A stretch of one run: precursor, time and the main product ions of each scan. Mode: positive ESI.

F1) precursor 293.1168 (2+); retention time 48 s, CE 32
86.0603:2% / 88.0393:6% / 110.0717:2% / 114.0550:6% / 132.0657:46% / 160.0605:100% / 247.0921:3% / 254.5919:4%

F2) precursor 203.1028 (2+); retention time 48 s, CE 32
84.0446:35% / 84.0807:11% / 112.1122:53% / 114.0671:13% / 115.0701:15% / 116.0708:16% / 126.0551:70% / 129.1388:100% / 138.0551:29% / 144.0658:21%

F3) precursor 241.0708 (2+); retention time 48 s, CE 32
84.0445:100% / 126.0551:14% / 130.0502:63% / 130.0836:6% / 140.0021:10% / 154.0347:7% / 158.0131:7% / 184.0445:13% / 193.0499:14% / 200.0238:8%

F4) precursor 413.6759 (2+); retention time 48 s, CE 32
84.0446:27% / 87.0553:32% / 88.0397:41% / 110.0715:100% / 132.0779:34% / 156.0771:48% / 174.9673:31% / 213.0986:34% / 396.1549:34% / 584.2446:26%

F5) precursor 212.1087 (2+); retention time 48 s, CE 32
80.0495:81% / 84.0445:49% / 109.0762:34% / 110.0715:100% / 122.0123:31% / 124.0879:39% / 126.0549:49% / 155.5335:33% / 156.0772:62% / 189.1061:34%

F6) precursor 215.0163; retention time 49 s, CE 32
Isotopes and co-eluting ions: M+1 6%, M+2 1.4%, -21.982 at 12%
84.0804:1% / 121.0286:1% / 197.0074:3% / 197.0434:1% / 215.0164:100%

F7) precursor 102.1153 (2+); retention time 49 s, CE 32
56.0498:38% / 58.0654:13% / 60.0447:100% / 71.0731:29% / 72.0809:16% / 84.0163:13% / 84.0444:14% / 84.9597:12% / 85.0285:29% / 85.0888:13%

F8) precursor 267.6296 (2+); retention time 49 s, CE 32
74.0602:17% / 84.0445:19% / 110.0715:61% / 156.0769:53% / 176.0820:26% / 221.1035:66% / 249.0984:100% / 250.1013:12% / 304.1628:13% / 433.2037:10%

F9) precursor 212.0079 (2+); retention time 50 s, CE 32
85.0283:44% / 110.0713:45% / 121.0047:43% / 122.0126:100% / 131.0181:51% / 140.9861:52% / 144.0076:55% / 158.0052:62% / 166.0026:45% / 167.0098:35%

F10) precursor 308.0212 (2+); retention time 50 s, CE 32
122.0125:31% / 140.9864:13% / 144.0076:19% / 158.0051:26% / 166.0021:14% / 167.0101:28% / 179.9992:19% / 189.0053:19% / 203.0022:57% / 212.0078:100%

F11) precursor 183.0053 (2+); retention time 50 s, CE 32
69.0336:37% / 89.0073:47% / 111.0023:42% / 115.0048:65% / 124.0101:72% / 124.9997:100% / 130.9823:50% / 134.0049:79% / 137.0002:39% / 150.9968:27%

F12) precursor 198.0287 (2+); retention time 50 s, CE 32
85.0285:81% / 95.0605:77% / 100.1121:64% / 140.9858:65% / 144.0270:46% / 154.1338:100% / 158.9949:60% / 174.9922:38% / 230.9815:47% / 248.9921:74%

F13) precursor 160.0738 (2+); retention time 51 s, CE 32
55.0544:10% / 60.0811:45% / 83.0494:11% / 101.0599:100% / 110.0717:16% / 119.0491:5% / 130.5554:14% / 136.0752:8% / 147.0446:6% / 156.0769:9%

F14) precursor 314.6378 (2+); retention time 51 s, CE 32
84.0445:44% / 88.0395:100% / 110.0715:89% / 133.0610:56% / 221.1029:26% / 249.0990:35% / 267.6009:33% / 276.1135:47% / 306.1246:23% / 368.1566:23%

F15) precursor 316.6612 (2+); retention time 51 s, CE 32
84.0446:46% / 84.0810:83% / 110.0715:100% / 130.0503:50% / 136.0759:87% / 147.0768:58% / 195.0879:42% / 306.1577:23% / 308.1486:48% / 316.6611:53%

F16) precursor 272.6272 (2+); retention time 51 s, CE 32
70.0289:48% / 70.0653:86% / 98.0239:71% / 99.0550:41% / 110.0715:98% / 112.0872:64% / 113.0709:54% / 141.0659:91% / 175.1190:100% / 370.1365:62%

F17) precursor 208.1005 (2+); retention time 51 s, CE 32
70.0651:8% / 84.0445:100% / 102.0554:5% / 112.0875:4% / 116.0704:8% / 175.1188:20% / 269.1263:5% / 286.1508:29% / 287.1494:4% / 304.1619:12%

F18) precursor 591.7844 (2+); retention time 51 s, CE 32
84.0444:5% / 87.0555:6% / 110.0715:14% / 129.1022:5% / 132.0769:9% / 226.0822:6% / 431.2742:8% / 568.3311:8% / 583.2719:11% / 591.7855:100%

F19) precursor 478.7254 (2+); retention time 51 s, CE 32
84.0445:52% / 84.0808:46% / 102.0552:24% / 110.0714:61% / 129.0672:36% / 129.1023:87% / 258.1469:49% / 469.7199:100% / 470.2193:42% / 478.7249:94%

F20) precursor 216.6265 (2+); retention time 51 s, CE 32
72.0809:82% / 84.0445:100% / 84.0809:25% / 129.1019:23% / 130.0504:23% / 130.0851:14% / 175.1191:35% / 286.1519:32% / 304.1620:22% / 315.1656:22%

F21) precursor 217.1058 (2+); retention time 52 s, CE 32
72.0809:76% / 84.0444:100% / 84.0810:21% / 129.1021:22% / 130.0507:16% / 175.1189:35% / 204.1342:16% / 286.1497:32% / 304.1621:24% / 315.1667:22%

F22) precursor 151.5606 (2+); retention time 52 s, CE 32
56.9427:24% / 72.9373:35% / 74.9529:39% / 86.9529:21% / 88.9686:81% / 90.9479:24% / 104.9635:100% / 110.0721:41% / 118.9429:37% / 132.9588:42%

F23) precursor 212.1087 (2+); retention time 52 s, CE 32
110.0715:100% / 122.0129:62% / 124.0873:76% / 131.0185:39% / 144.0074:42% / 156.0770:48% / 158.0056:34% / 166.0976:54% / 170.0928:42% / 212.1048:100%

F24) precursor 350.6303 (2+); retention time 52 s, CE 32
84.0443:55% / 88.0393:59% / 110.0714:100% / 124.0392:38% / 126.0549:25% / 138.0549:61% / 159.0768:25% / 168.0658:25% / 204.0855:44% / 253.0942:25%

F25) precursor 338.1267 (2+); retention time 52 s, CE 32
84.0446:36% / 84.0809:39% / 86.0965:29% / 110.0717:78% / 121.0285:32% / 138.0550:100% / 167.0337:23% / 168.0658:44% / 204.0868:49% / 217.0644:66%

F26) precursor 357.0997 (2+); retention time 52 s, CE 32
126.0550:49% / 170.9968:39% / 204.0869:36% / 211.5522:37% / 261.0283:99% / 279.0383:74% / 292.1026:85% / 348.0943:46% / 357.0987:100% / 362.0758:79%

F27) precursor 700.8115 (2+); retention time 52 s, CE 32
110.0714:17% / 129.1022:4% / 159.0765:6% / 253.0938:5% / 493.2458:9% / 691.8120:5% / 692.2999:8% / 700.8129:100% / 733.3986:4% / 848.4246:4%

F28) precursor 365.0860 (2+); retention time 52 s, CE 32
121.0287:23% / 126.0552:22% / 138.0551:30% / 167.0338:25% / 198.9690:36% / 215.9955:20% / 274.0921:60% / 277.0008:100% / 292.1036:32% / 378.0488:26%

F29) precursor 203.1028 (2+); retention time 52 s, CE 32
60.0446:14% / 84.0446:19% / 84.0809:14% / 112.1122:38% / 116.0708:100% / 126.0551:30% / 129.1388:77% / 138.0550:22% / 185.0920:12% / 203.1036:36%

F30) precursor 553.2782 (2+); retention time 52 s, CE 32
84.0809:19% / 129.1024:51% / 130.0501:11% / 147.0766:14% / 186.1237:9% / 203.1028:23% / 231.0978:18% / 234.1087:14% / 240.1353:12% / 553.2792:100%

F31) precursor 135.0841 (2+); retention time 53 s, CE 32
69.0701:6% / 84.9594:4% / 86.0964:43% / 87.1002:8% / 95.0606:6% / 107.0492:4% / 107.0861:4% / 110.0714:100% / 111.0754:5% / 156.0770:43%

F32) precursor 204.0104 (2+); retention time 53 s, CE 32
60.0449:5% / 84.0445:32% / 96.0445:7% / 98.0603:7% / 126.0551:100% / 129.1383:6% / 138.0551:85% / 144.0657:40% / 168.0654:17% / 186.0760:16%

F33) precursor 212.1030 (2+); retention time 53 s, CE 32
85.0287:28% / 122.0126:53% / 124.0872:100% / 131.0179:35% / 140.9865:25% / 144.0074:33% / 158.0052:33% / 166.0976:70% / 170.0925:60% / 212.1026:85%

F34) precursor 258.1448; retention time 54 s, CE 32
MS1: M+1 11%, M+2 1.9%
84.0445:24% / 84.0808:36% / 104.1070:100% / 125.0000:11% / 129.1023:70% / 130.0860:21% / 147.1132:14% / 157.0979:9% / 184.0737:9% / 240.1356:16%

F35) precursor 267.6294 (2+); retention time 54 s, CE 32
74.0601:14% / 84.0445:19% / 110.0714:62% / 156.0768:53% / 176.0815:28% / 221.1036:66% / 249.0981:100% / 250.1002:14% / 304.1612:10% / 433.2039:10%

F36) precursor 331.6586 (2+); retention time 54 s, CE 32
74.0601:95% / 84.0445:74% / 140.0697:28% / 203.1028:72% / 231.0977:32% / 286.1518:27% / 304.1619:25% / 432.2196:100% / 433.2165:26% / 561.2602:37%

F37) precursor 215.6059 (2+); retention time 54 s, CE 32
78.8878:78% / 81.2529:83% / 133.3882:77% / 150.0183:99% / 175.1198:100% / 180.1027:94% / 182.1194:80% / 366.8143:83% / 388.2945:84%

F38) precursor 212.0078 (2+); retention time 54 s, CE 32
85.0286:9% / 109.0767:8% / 122.0126:14% / 124.0870:65% / 125.0706:16% / 144.0077:10% / 166.0975:41% / 170.0927:35% / 194.0927:14% / 195.0769:100%

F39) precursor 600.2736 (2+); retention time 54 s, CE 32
110.0714:20% / 159.0765:12% / 392.7067:8% / 532.3208:6% / 536.2272:8% / 542.7614:6% / 591.2709:8% / 591.7639:9% / 600.2747:100% / 647.3469:6%

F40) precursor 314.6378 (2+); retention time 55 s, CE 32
84.0444:4% / 84.0808:14% / 129.1024:100% / 139.0865:3% / 195.1135:3% / 204.1346:4% / 214.1192:4% / 222.1239:11% / 223.1078:8% / 240.1343:40%

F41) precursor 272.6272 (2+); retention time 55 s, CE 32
70.0653:29% / 72.0809:16% / 110.0712:45% / 156.0335:21% / 174.0432:42% / 175.1195:24% / 192.0543:100% / 210.0656:21% / 226.0816:37% / 291.1219:85%

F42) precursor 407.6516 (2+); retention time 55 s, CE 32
84.0445:11% / 88.0395:36% / 110.0716:42% / 141.0659:18% / 159.0767:100% / 187.0718:31% / 253.0932:21% / 350.1123:9% / 399.1602:9% / 628.2330:19%

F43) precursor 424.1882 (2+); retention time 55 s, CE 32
84.0444:16% / 84.0808:33% / 110.0714:65% / 129.1023:28% / 167.0929:10% / 195.0871:20% / 350.6617:23% / 378.1402:13% / 415.1841:11% / 424.1882:100%

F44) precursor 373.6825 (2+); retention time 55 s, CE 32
84.0444:17% / 84.0809:26% / 129.1024:100% / 130.0505:16% / 130.1058:46% / 136.0759:31% / 147.0764:23% / 240.1344:18% / 241.1376:47% / 373.6828:32%

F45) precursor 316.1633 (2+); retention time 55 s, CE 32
84.0443:6% / 84.0808:16% / 85.0844:8% / 129.1023:100% / 130.1058:81% / 196.1165:6% / 223.1273:16% / 224.1110:13% / 240.1337:12% / 241.1371:57%

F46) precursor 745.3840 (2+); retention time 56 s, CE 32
129.1024:34% / 140.0706:5% / 212.1036:5% / 240.1363:10% / 663.8361:5% / 672.3508:5% / 736.3863:24% / 736.8710:33% / 737.3653:14% / 745.3873:100%

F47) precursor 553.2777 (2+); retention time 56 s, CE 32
84.0808:16% / 129.1024:37% / 130.0500:9% / 140.0697:7% / 147.0764:9% / 203.1030:17% / 231.0971:11% / 234.1076:11% / 240.1341:10% / 553.2786:100%

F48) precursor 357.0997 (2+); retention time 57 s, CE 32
114.0660:73% / 126.0551:35% / 170.9964:29% / 211.5538:36% / 261.0282:75% / 279.0385:60% / 292.1039:76% / 348.0973:38% / 357.1043:100% / 362.0756:69%

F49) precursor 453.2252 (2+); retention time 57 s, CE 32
70.0656:8% / 87.7418:4% / 163.3204:5% / 380.1823:6% / 389.1948:19% / 432.5129:5% / 453.2282:100% / 474.2255:6%

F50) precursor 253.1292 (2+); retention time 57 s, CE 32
110.0714:17% / 116.0707:3% / 138.0171:3% / 139.0206:3% / 155.0428:100% / 156.0458:78% / 156.0754:3% / 235.1202:13% / 236.0709:4%

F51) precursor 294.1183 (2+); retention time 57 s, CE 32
72.0808:66% / 84.0445:50% / 118.0863:100% / 132.0657:29% / 133.0694:29% / 160.0607:51% / 161.0643:57% / 240.0867:26% / 258.0945:28% / 276.1071:43%

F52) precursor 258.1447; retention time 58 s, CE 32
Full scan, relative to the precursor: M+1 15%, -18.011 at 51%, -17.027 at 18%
84.0445:25% / 84.0808:100% / 104.1071:64% / 112.0759:13% / 129.1022:46% / 130.0501:13% / 170.0814:16% / 184.0602:17% / 187.1078:18% / 241.1196:40%

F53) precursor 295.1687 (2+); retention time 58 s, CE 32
55.0546:10% / 72.0809:100% / 84.0808:11% / 129.1024:47% / 143.1181:22% / 171.1128:12% / 186.1237:16% / 234.1089:12% / 419.2248:16% / 490.2613:23%

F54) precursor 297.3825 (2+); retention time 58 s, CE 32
73.0469:4% / 225.0421:2% / 265.0196:7% / 266.9981:5% / 281.0510:21% / 282.0518:4% / 283.0305:14% / 284.0318:2% / 299.0617:100% / 300.0622:17%

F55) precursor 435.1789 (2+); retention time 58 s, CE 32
84.0442:39% / 88.0396:39% / 110.0710:40% / 159.0762:57% / 223.9872:36% / 302.0432:42% / 332.0529:86% / 376.0431:47% / 417.0695:100% / 418.0544:32%

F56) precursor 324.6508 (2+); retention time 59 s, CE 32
72.0809:100% / 84.0808:12% / 129.1023:48% / 186.1231:14% / 201.1234:23% / 221.1048:13% / 234.1074:12% / 249.0976:14% / 419.2221:24% / 548.2653:13%

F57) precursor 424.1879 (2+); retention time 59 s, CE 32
84.0445:15% / 84.0808:28% / 110.0713:61% / 129.1026:29% / 195.0868:13% / 276.1551:10% / 350.6612:17% / 378.1425:10% / 415.1810:12% / 424.1898:100%

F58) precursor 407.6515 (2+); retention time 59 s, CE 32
60.0810:3% / 85.0284:13% / 88.0393:4% / 110.0713:6% / 145.0494:7% / 159.0767:13% / 187.0722:3% / 204.1231:100% / 205.1263:6% / 628.2380:3%

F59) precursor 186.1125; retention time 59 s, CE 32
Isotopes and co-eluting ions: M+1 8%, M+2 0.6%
84.0450:1% / 95.0489:1% / 115.0517:1% / 126.0581:1% / 126.0914:8% / 138.0545:1% / 140.0824:2% / 144.0677:1% / 168.1020:11% / 186.1141:100%

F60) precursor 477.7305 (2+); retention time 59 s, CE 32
110.0714:100% / 129.1020:6% / 195.0868:14% / 319.1382:8% / 373.1969:8% / 387.1925:17% / 387.6935:6% / 396.1989:10% / 477.7311:88% / 636.3199:6%

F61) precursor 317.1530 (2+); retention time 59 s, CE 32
84.0809:11% / 102.0551:10% / 110.0715:16% / 119.0495:11% / 129.1022:14% / 136.0758:100% / 195.0879:19% / 276.1543:12% / 317.1541:49% / 470.2365:13%

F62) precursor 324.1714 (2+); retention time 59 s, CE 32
72.0809:100% / 84.0808:11% / 129.1024:49% / 186.1234:13% / 201.1234:23% / 221.1033:11% / 234.1085:12% / 249.0986:12% / 419.2251:23% / 548.2693:13%

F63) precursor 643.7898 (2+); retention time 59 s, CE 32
110.0714:20% / 129.1023:7% / 159.0763:9% / 253.0933:5% / 436.2224:9% / 591.2717:8% / 634.7846:6% / 635.2812:8% / 643.7899:100% / 734.3803:7%

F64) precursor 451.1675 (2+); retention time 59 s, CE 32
84.0445:14% / 84.0809:11% / 88.0395:33% / 106.0499:27% / 110.0715:51% / 141.0661:16% / 159.0765:100% / 187.0715:36% / 253.0933:21% / 715.2645:10%

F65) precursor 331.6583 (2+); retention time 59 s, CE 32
60.0447:60% / 70.0651:47% / 74.0601:85% / 84.0445:100% / 110.0718:90% / 140.9859:47% / 158.9966:44% / 202.9857:53% / 203.1038:54% / 432.2232:68%

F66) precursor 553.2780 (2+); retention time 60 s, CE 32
84.0809:13% / 110.0714:14% / 129.1024:33% / 147.0770:10% / 156.0772:13% / 159.0767:11% / 203.1035:15% / 231.0991:12% / 234.1101:10% / 553.2704:100%

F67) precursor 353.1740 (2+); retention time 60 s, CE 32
74.0601:85% / 84.0445:57% / 84.0807:32% / 129.1024:100% / 140.0707:32% / 147.0769:24% / 203.1026:80% / 231.0977:33% / 240.1337:36% / 475.2506:59%

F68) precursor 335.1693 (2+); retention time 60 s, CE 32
72.0808:25% / 84.0445:13% / 84.0807:10% / 110.0714:83% / 129.1025:10% / 156.0768:41% / 239.1501:18% / 312.1675:12% / 335.1709:100% / 486.2708:10%

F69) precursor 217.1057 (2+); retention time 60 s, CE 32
84.0445:100% / 163.5366:12% / 170.9142:24% / 172.5425:15% / 175.1189:26% / 186.5396:16% / 188.9245:26% / 199.0979:16% / 286.1517:40% / 304.1620:21%

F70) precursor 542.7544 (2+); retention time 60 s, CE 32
84.0446:35% / 84.0809:33% / 110.0715:58% / 129.1024:54% / 520.2502:46% / 520.7494:22% / 533.7493:58% / 534.2444:100% / 534.7424:36% / 542.7553:55%

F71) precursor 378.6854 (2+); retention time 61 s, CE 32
74.0600:28% / 84.0443:24% / 102.0549:18% / 140.0705:37% / 148.0603:26% / 168.0653:20% / 185.0920:16% / 203.1024:100% / 231.0973:90% / 259.0922:14%

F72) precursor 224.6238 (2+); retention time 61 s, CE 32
72.0810:34% / 84.0809:41% / 127.0870:24% / 129.1023:52% / 147.1128:31% / 187.1080:83% / 207.0328:27% / 208.0333:34% / 227.0415:100% / 234.1449:60%

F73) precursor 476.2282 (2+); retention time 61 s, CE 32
70.0652:5% / 102.0552:7% / 112.0873:4% / 129.0668:4% / 147.0763:8% / 157.0614:3% / 175.0709:4% / 175.1194:9% / 467.2208:4% / 476.2302:100%

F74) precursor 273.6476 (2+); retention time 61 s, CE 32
72.0809:27% / 84.0809:8% / 129.1024:100% / 130.1058:5% / 157.0972:9% / 239.1504:12% / 240.1340:12% / 372.1876:10% / 373.1733:13% / 390.1976:4%

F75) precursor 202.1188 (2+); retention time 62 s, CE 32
70.0650:10% / 72.0809:35% / 84.0445:80% / 101.0710:10% / 116.0709:19% / 140.0707:23% / 156.0659:12% / 175.1191:100% / 183.1129:53% / 274.1872:43%

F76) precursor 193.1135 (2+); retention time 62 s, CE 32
70.0652:14% / 72.0809:49% / 84.0445:92% / 101.0235:12% / 116.0709:14% / 158.0933:14% / 164.9838:16% / 175.1191:100% / 183.1130:40% / 274.1871:39%

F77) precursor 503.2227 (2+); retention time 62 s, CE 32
84.0444:9% / 84.0808:19% / 110.0715:25% / 129.1023:30% / 159.0773:17% / 195.0861:12% / 357.0990:8% / 429.7000:9% / 494.2288:12% / 503.2226:100%

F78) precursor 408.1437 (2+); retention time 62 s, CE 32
88.0394:22% / 99.0555:10% / 110.0714:47% / 141.0658:18% / 159.0765:100% / 187.0715:28% / 253.0929:20% / 368.1196:11% / 483.1475:8% / 629.2172:21%

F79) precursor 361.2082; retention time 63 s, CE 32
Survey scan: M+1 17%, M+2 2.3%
74.0600:9% / 84.0446:8% / 84.0809:100% / 101.1074:10% / 129.1024:66% / 226.1192:9% / 244.1298:10% / 262.1399:11% / 300.0897:8% / 361.2115:63%

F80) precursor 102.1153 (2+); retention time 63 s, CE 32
56.0497:18% / 58.0653:14% / 60.0447:100% / 71.0731:36% / 72.0809:18% / 84.9598:26% / 85.0284:36% / 85.0887:15% / 87.0679:16% / 112.1119:14%

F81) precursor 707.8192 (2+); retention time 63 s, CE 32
110.0713:15% / 129.1021:4% / 159.0765:7% / 253.0954:4% / 500.2549:7% / 698.8224:5% / 699.3133:9% / 707.8239:100% / 747.4130:4% / 862.4373:5%

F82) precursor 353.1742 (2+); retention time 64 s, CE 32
74.0600:83% / 84.0445:60% / 84.0809:40% / 110.0715:37% / 129.1024:100% / 140.0707:30% / 203.1029:80% / 231.0970:35% / 240.1344:30% / 475.2514:44%

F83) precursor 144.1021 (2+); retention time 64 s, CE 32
70.0652:20% / 71.0491:28% / 86.0966:38% / 98.0602:66% / 98.0966:50% / 99.0441:100% / 116.9636:26% / 126.0546:24% / 127.0389:27% / 144.1025:66%

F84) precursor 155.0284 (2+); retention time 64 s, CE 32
55.0183:32% / 74.0021:51% / 83.0073:76% / 100.9910:41% / 110.0126:49% / 110.9756:40% / 119.0183:46% / 128.9862:100% / 146.9966:53% / 201.0074:59%

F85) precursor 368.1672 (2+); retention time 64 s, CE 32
60.0447:100% / 115.0506:42% / 157.0613:48% / 175.1194:63% / 202.0827:55% / 204.0871:38% / 304.1616:75% / 350.6490:40% / 359.6559:53% / 534.2529:77%

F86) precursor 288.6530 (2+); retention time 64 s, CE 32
60.0446:33% / 84.0445:100% / 84.0809:100% / 129.1023:49% / 130.0500:96% / 147.0765:25% / 199.0714:28% / 244.1296:21% / 343.1993:23% / 412.2199:20%

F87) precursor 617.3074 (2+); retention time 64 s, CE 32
102.0551:12% / 129.1024:58% / 130.0501:13% / 140.0703:12% / 147.0767:15% / 234.1090:17% / 608.3049:44% / 608.7971:76% / 609.2914:28% / 617.3083:100%

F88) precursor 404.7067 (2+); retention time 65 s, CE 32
84.0447:12% / 84.0807:11% / 110.0716:57% / 129.1026:14% / 284.6700:16% / 360.1788:9% / 369.1852:12% / 396.1952:8% / 404.7069:100% / 431.2700:18%

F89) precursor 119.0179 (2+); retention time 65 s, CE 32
56.9425:20% / 72.0809:35% / 73.0844:100% / 74.0600:41% / 83.0070:40% / 92.0125:25% / 101.1158:28% / 110.9754:47% / 128.9863:42% / 146.9963:22%

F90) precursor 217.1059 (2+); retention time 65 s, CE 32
60.0447:11% / 84.0445:59% / 106.0500:100% / 116.0343:6% / 126.0553:9% / 144.9982:4% / 171.0144:6% / 171.0763:8% / 199.0722:11% / 286.1521:6%

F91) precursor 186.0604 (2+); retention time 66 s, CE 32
84.0445:15% / 97.0285:11% / 126.0551:63% / 136.0620:100% / 138.0551:75% / 144.0655:49% / 163.0578:30% / 168.0652:23% / 177.5470:29% / 178.0755:12%

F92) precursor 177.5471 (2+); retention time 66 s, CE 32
72.9372:10% / 89.9399:22% / 113.0085:24% / 115.9557:20% / 116.9635:11% / 131.0193:32% / 133.9662:21% / 136.0619:100% / 151.9772:17% / 159.0145:23%

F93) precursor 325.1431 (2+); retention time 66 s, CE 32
84.0443:40% / 88.0394:49% / 97.0285:100% / 126.0553:26% / 144.0656:89% / 175.1190:69% / 189.0870:72% / 304.1614:75% / 415.1958:25% / 433.2041:81%

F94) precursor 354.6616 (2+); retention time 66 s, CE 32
60.0447:100% / 84.0445:69% / 102.0550:54% / 147.0768:90% / 175.1191:56% / 258.6240:59% / 293.1351:57% / 304.1616:60% / 433.2070:57% / 534.2534:61%

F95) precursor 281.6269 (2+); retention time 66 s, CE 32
84.0444:22% / 116.9632:17% / 160.9896:11% / 188.9849:21% / 208.1003:11% / 234.9907:13% / 263.1317:15% / 265.0207:10% / 299.0617:100% / 300.0622:29%

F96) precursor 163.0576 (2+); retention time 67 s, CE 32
60.0447:32% / 72.9371:35% / 84.9597:31% / 85.0286:40% / 90.9477:33% / 99.0440:29% / 100.9694:27% / 116.9635:100% / 117.0547:62% / 134.9743:31%

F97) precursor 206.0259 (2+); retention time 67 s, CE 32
101.9969:10% / 116.0122:14% / 125.0178:11% / 129.0029:44% / 134.0052:10% / 138.0075:100% / 138.5083:7% / 140.0043:11% / 147.0156:18% / 161.0104:15%

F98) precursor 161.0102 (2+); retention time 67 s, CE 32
83.0067:31% / 92.9914:24% / 97.0286:27% / 101.0233:100% / 101.9971:44% / 111.0029:44% / 113.0232:57% / 115.0056:22% / 143.0338:64% / 146.9957:26%

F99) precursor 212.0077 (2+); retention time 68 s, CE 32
101.9968:25% / 111.0021:17% / 125.0004:32% / 134.0049:57% / 135.0021:44% / 144.0074:41% / 147.9918:61% / 156.9971:82% / 158.9953:36% / 179.9997:100%

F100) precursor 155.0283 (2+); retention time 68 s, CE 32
59.2272:39% / 65.7359:47% / 68.6543:43% / 86.0601:59% / 110.0715:100% / 184.7653:47%

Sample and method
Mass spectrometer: Thermo Q Exactive HF-X Orbitrap
Preparation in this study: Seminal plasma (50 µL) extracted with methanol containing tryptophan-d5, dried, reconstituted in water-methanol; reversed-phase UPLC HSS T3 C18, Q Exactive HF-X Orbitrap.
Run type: pooled QC
Sample: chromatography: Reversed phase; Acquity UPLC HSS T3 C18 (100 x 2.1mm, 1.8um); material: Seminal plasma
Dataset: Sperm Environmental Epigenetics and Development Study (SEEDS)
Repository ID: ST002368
